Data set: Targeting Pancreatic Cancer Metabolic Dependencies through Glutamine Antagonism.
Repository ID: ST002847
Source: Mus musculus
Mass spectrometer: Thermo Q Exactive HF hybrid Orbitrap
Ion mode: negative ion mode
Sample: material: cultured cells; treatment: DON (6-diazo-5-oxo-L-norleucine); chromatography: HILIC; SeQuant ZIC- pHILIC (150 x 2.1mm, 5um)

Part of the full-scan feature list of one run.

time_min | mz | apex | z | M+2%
16.36 | 308.0565 | 7.4e4 | - | -
16.36 | 154.9646 | 4.6e4 | - | -
16.39 | 117.0180 | 1.4e5 | - | -
16.39 | 307.0790 | 3.3e4 | - | -
16.39 | 238.9095 | 3.2e4 | - | -
16.39 | 122.0229 | 2.8e4 | - | -
16.41 | 165.0185 | 8.3e4 | - | -
16.41 | 78.1053 | 2.6e4 | - | -
16.43 | 190.9722 | 1.3e5 | 1 | -
16.43 | 118.9503 | 6.1e4 | - | -
16.45 | 122.0199 | 4.1e4 | - | -
16.45 | 121.9976 | 2.8e4 | - | -
16.45 | 78.0928 | 2.7e4 | - | -
16.47 | 127.9824 | 3.0e4 | - | -
16.50 | 134.8642 | 4.5e4 | - | -
16.50 | 122.0431 | 2.7e4 | - | -
16.50 | 78.1042 | 2.7e4 | - | -
16.50 | 173.9561 | 2.7e4 | - | -
16.54 | 94.9960 | 8.1e4 | - | -
16.56 | 404.1294 | 2.6e4 | - | -
16.59 | 390.1143 | 9.1e4 | - | -
16.61 | 122.0209 | 4.0e4 | - | -
16.61 | 122.0428 | 2.8e4 | - | -
16.63 | 78.9708 | 3.1e4 | - | -
16.65 | 87.0075 | 7.0e4 | - | -
16.65 | 116.9271 | 3.9e4 | - | -
16.68 | 80.9640 | 8.3e4 | - | -
16.68 | 96.9856 | 4.5e4 | - | -
16.68 | 96.9506 | 2.9e4 | - | -
16.68 | 78.1046 | 2.8e4 | - | -
16.68 | 175.9457 | 2.7e4 | - | -
16.70 | 122.0207 | 3.8e4 | - | -
16.72 | 158.9433 | 5.5e4 | - | -
16.72 | 82.9529 | 4.2e4 | - | -
16.75 | 134.8641 | 3.9e4 | - | -
16.77 | 191.0654 | 6.1e4 | - | -
16.77 | 91.0053 | 5.3e4 | - | -
16.77 | 78.9451 | 3.2e4 | - | -
16.79 | 601.0069 | 9.8e4 | - | -
16.79 | 578.7729 | 3.3e4 | 2 | -
